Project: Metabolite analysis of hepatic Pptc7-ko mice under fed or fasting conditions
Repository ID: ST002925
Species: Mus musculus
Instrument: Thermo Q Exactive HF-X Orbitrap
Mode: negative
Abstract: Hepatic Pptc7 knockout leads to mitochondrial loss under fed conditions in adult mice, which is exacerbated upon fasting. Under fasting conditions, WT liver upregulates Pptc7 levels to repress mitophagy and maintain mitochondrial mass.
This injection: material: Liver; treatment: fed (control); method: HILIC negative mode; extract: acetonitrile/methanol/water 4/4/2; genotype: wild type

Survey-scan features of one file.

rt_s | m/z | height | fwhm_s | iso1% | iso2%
478 | 172.8416 | 7.0e5 | 2 | - | -
478 | 210.1490 | 6.7e5 | 2 | - | -
478 | 163.9545 | 6.5e5 | 2 | - | -
478 | 96.9687 | 6.1e5 | 3 | - | -
478 | 578.3026 | 6.1e5 | 2 | - | -
478 | 145.0019 | 6.0e5 | 7 | - | -
478 | 212.9429 | 5.9e5 | 2 | - | -
479 | 186.9238 | 4.8e6 | 3 | - | -
479 | 111.0077 | 4.2e6 | 5 | - | -
479 | 135.8937 | 2.6e6 | 3 | - | -
479 | 118.9684 | 1.8e6 | 3 | - | -
479 | 206.9740 | 1.3e6 | 3 | - | -
479 | 193.8147 | 6.7e5 | 4 | - | -
479 | 215.0320 | 2.9e6 | 5 | - | -
479 | 128.8910 | 2.6e6 | 2 | - | -
479 | 258.0550 | 1.6e6 | 3 | - | -
479 | 132.8991 | 1.2e6 | 3 | - | -
479 | 181.0133 | 1.1e6 | 4 | - | -
479 | 158.8457 | 1.0e6 | 8 | - | -
479 | 417.1188 | 9.7e5 | 3 | - | -
479 | 269.0541 | 8.4e5 | 3 | - | -
479 | 217.0290 | 8.4e5 | 6 | - | -
479 | 175.0239 | 8.2e5 | 5 | - | -
479 | 261.0545 | 8.2e5 | 3 | - | -
479 | 445.0772 | 6.5e5 | 3 | - | -
479 | 268.8006 | 6.4e5 | 5 | - | -
479 | 190.0712 | 6.2e5 | 2 | - | -
479 | 179.9548 | 6.0e5 | 4 | - | -
479 | 224.0670 | 5.1e5 | 3 | - | -
480 | 164.8353 | 4.2e6 | 8 | - | -
480 | 121.9429 | 1.4e6 | 12 | - | -
480 | 150.8856 | 5.8e5 | 8 | - | -
480 | 506.3247 | 5.4e5 | 4 | 32 | -
481 | 619.2884 | 8.2e5 | 6 | 37 | -
481 | 554.3016 | 3.5e6 | 3 | 28 | 31
481 | 504.3090 | 1.7e6 | 3 | - | -
481 | 152.8827 | 6.0e5 | 8 | - | -
482 | 88.9689 | 3.1e6 | 5 | - | -
482 | 530.3015 | 2.4e6 | 6 | 29 | 35
482 | 89.0769 | 1.8e6 | 3 | - | -
482 | 108.9008 | 1.6e6 | 6 | - | -
482 | 134.7631 | 7.0e5 | 5 | - | -
482 | 132.7678 | 6.8e5 | 3 | - | -
482 | 112.9214 | 1.4e6 | 5 | - | -
482 | 144.8686 | 1.3e6 | 6 | - | -
482 | 110.8978 | 1.1e6 | 6 | - | -
482 | 125.0000 | 6.8e5 | 5 | - | -
483 | 96.9210 | 2.0e6 | 5 | - | -
483 | 94.9894 | 2.0e6 | 5 | - | -
483 | 96.9865 | 7.9e5 | 5 | - | -
483 | 160.9066 | 6.4e5 | 6 | - | -
483 | 128.8911 | 3.2e6 | 6 | 14 | 105
483 | 158.9088 | 3.0e6 | 6 | - | -
483 | 145.0608 | 2.2e6 | 4 | - | -
483 | 117.0182 | 2.0e6 | 4 | - | -
483 | 146.8657 | 1.3e6 | 6 | - | -
483 | 132.8852 | 1.3e6 | 7 | 16 | -
483 | 168.9132 | 1.0e6 | 7 | - | -
483 | 116.0342 | 8.6e5 | 6 | - | -
483 | 171.0766 | 8.1e5 | 4 | - | -
483 | 145.0495 | 7.6e5 | 4 | - | -
483 | 170.9103 | 7.5e5 | 7 | - | -
483 | 152.9356 | 7.4e5 | 7 | - | -
483 | 187.0967 | 5.7e5 | 4 | - | -
483 | 139.8959 | 5.7e5 | 5 | - | -
483 | 114.9196 | 5.0e5 | 4 | - | -
484 | 286.9116 | 3.4e6 | 5 | - | -
484 | 232.9241 | 2.9e6 | 5 | - | -
484 | 138.8591 | 1.9e6 | 6 | - | -
484 | 602.3021 | 1.7e6 | 3 | 30 | 27
484 | 288.9085 | 1.5e6 | 3 | - | -
484 | 211.9302 | 1.1e6 | 6 | 12 | -
484 | 131.0339 | 7.5e5 | 5 | - | -
484 | 552.3091 | 7.4e5 | 3 | 29 | -
484 | 212.9275 | 7.2e5 | 5 | - | -
484 | 154.9328 | 6.0e5 | 7 | - | -
484 | 194.9051 | 5.1e5 | 10 | - | -
484 | 118.9684 | 2.5e6 | 7 | - | -
484 | 192.9578 | 2.1e6 | 8 | - | -
484 | 578.3018 | 1.7e6 | 3 | 34 | 30
484 | 114.9349 | 1.3e6 | 2 | - | -
484 | 176.9802 | 1.1e6 | 8 | - | -
484 | 626.3457 | 9.0e5 | 3 | 38 | -
484 | 528.3088 | 8.9e5 | 3 | 32 | -
484 | 194.9549 | 7.1e5 | 9 | - | -
484 | 599.3198 | 6.9e5 | 3 | 43 | -
484 | 317.0509 | 5.7e5 | 3 | - | -
485 | 119.9459 | 4.5e6 | 12 | - | -
485 | 135.8937 | 4.0e6 | 3 | - | -
485 | 167.8333 | 3.3e6 | 2 | 13 | -
485 | 258.0550 | 3.0e6 | 2 | - | -
485 | 162.8414 | 3.0e6 | 3 | - | -
485 | 164.8384 | 2.8e6 | 3 | - | -
485 | 145.0132 | 2.7e6 | 6 | - | -
485 | 558.3334 | 2.4e6 | 3 | 27 | 44
485 | 254.0795 | 2.3e6 | 2 | - | -
485 | 186.9238 | 2.2e6 | 2 | - | -
485 | 602.3459 | 2.1e6 | 2 | 30 | -
485 | 191.0189 | 2.0e6 | 3 | - | -
485 | 261.0545 | 1.7e6 | 2 | - | -
485 | 228.0087 | 1.6e6 | 6 | - | -
485 | 201.8013 | 1.6e6 | 3 | - | -
485 | 166.8344 | 1.5e6 | 2 | - | -
485 | 137.8908 | 1.4e6 | 3 | - | -
485 | 335.1341 | 1.4e6 | 2 | 19 | -
485 | 256.0587 | 1.2e6 | 2 | - | -
485 | 85.0284 | 1.2e6 | 4 | - | -
485 | 79.9562 | 1.2e6 | 4 | - | -
485 | 137.9855 | 1.1e6 | 3 | - | -
485 | 191.8572 | 1.1e6 | 3 | - | -
485 | 124.0063 | 9.8e5 | 5 | - | -
485 | 556.3177 | 8.7e5 | 3 | - | -
485 | 193.8147 | 7.9e5 | 2 | - | -
485 | 75.0076 | 7.7e5 | 18 | - | -
485 | 224.0670 | 7.1e5 | 2 | - | -
485 | 256.0764 | 6.7e5 | 2 | - | -
485 | 168.8313 | 6.7e5 | 3 | - | -
485 | 146.0812 | 6.5e5 | 2 | - | -
485 | 147.0288 | 6.2e5 | 3 | - | -
485 | 188.0920 | 5.5e5 | 2 | - | -
485 | 219.0440 | 5.5e5 | 2 | - | -
485 | 229.0478 | 5.2e5 | 2 | - | -
485 | 226.0118 | 4.8e6 | 6 | - | -
485 | 171.8306 | 4.3e6 | 3 | - | -
485 | 84.9501 | 3.7e6 | 3 | - | -
485 | 153.8676 | 3.2e6 | 3 | - | -
485 | 135.9700 | 1.9e6 | 14 | - | -
485 | 83.0127 | 1.7e6 | 3 | - | -
485 | 189.8608 | 1.3e6 | 2 | - | -
485 | 98.9479 | 1.3e6 | 3 | - | -
485 | 140.9073 | 1.2e6 | 2 | - | -
485 | 124.9870 | 1.1e6 | 6 | - | -
485 | 226.7743 | 1.1e6 | 2 | - | -
485 | 281.0986 | 1.0e6 | 5 | - | -
485 | 101.0233 | 8.7e5 | 7 | - | -
485 | 174.8386 | 8.0e5 | 3 | - | -
485 | 94.0287 | 7.8e5 | 2 | - | -
485 | 115.0026 | 6.7e5 | 5 | - | -
485 | 170.8324 | 6.3e5 | 3 | - | -
485 | 227.2144 | 6.2e5 | 3 | - | -
485 | 126.9040 | 5.5e5 | 5 | - | -
486 | 235.9532 | 3.8e6 | 44 | - | -
486 | 190.8585 | 3.8e6 | 2 | - | -
486 | 223.7976 | 2.5e6 | 7 | 18 | 55
486 | 192.8555 | 2.4e6 | 2 | - | -
486 | 508.3403 | 2.4e6 | 4 | 28 | -
486 | 173.8279 | 1.3e6 | 3 | - | -
486 | 116.9275 | 9.4e5 | 14 | - | -
486 | 144.8654 | 7.1e5 | 2 | - | -
486 | 158.8700 | 6.5e5 | 2 | - | -
486 | 217.8776 | 6.3e5 | 2 | - | -
486 | 243.8987 | 5.4e5 | 2 | - | -
486 | 187.8601 | 5.3e5 | 3 | - | -
486 | 580.3617 | 4.7e6 | 3 | 30 | -
486 | 221.7998 | 1.8e6 | 7 | - | -
486 | 506.3251 | 1.2e6 | 4 | 28 | -
486 | 130.9911 | 9.6e5 | 5 | - | -
487 | 171.0266 | 1.4e6 | 13 | - | -
487 | 568.3617 | 7.3e5 | 3 | - | -
487 | 162.9815 | 6.2e5 | 39 | - | -
488 | 504.3093 | 3.1e6 | 3 | 27 | -
488 | 103.0390 | 2.3e6 | 4 | - | -
488 | 148.9055 | 7.1e5 | 3 | - | -
489 | 636.3491 | 1.6e6 | 3 | 30 | -
489 | 557.3204 | 1.1e6 | 3 | - | -
489 | 537.3304 | 8.2e5 | 3 | 24 | -
489 | 190.0349 | 5.7e5 | 7 | - | -
489 | 155.8732 | 3.1e6 | 45 | - | -
489 | 253.0309 | 2.3e6 | 7 | - | -
489 | 158.9381 | 1.6e6 | 13 | - | -
489 | 201.1125 | 1.3e6 | 5 | 10 | -
489 | 552.3302 | 1.2e6 | 2 | 26 | -
489 | 599.3198 | 9.2e5 | 3 | - | -
489 | 140.9854 | 7.4e5 | 9 | - | -
489 | 540.3302 | 7.4e5 | 3 | - | -
489 | 197.9625 | 5.6e5 | 47 | - | -
490 | 116.0244 | 2.3e6 | 42 | - | -
490 | 157.8711 | 1.6e6 | 46 | - | -
490 | 174.0011 | 7.9e5 | 16 | - | -
490 | 130.0499 | 6.5e5 | 15 | - | -
490 | 100.9450 | 5.0e5 | 36 | - | -
490 | 141.1265 | 5.4e5 | 5 | - | -
490 | 169.9279 | 5.3e5 | 57 | - | -
491 | 214.8321 | 1.7e6 | 30 | 6 | 35
491 | 212.8341 | 1.5e6 | 30 | - | -
491 | 68.0131 | 1.2e6 | 134 | - | -
491 | 290.9448 | 8.0e5 | 11 | - | -
491 | 88.9688 | 7.4e5 | 5 | - | -
491 | 203.8683 | 7.3e5 | 26 | - | -
491 | 116.9334 | 3.3e6 | 31 | - | -
491 | 246.0743 | 2.6e6 | 5 | 10 | -
491 | 99.0076 | 1.6e6 | 3 | - | -
491 | 147.0440 | 1.0e6 | 7 | - | -
492 | 98.9480 | 1.2e6 | 8 | - | -
492 | 131.0895 | 7.1e5 | 3 | - | -
493 | 205.8665 | 6.0e5 | 27 | - | -
494 | 120.0372 | 9.9e5 | 51 | - | -
494 | 141.0475 | 5.6e5 | 4 | - | -
494 | 140.9865 | 5.1e5 | 3 | - | -
494 | 148.9056 | 1.4e6 | 14 | - | -
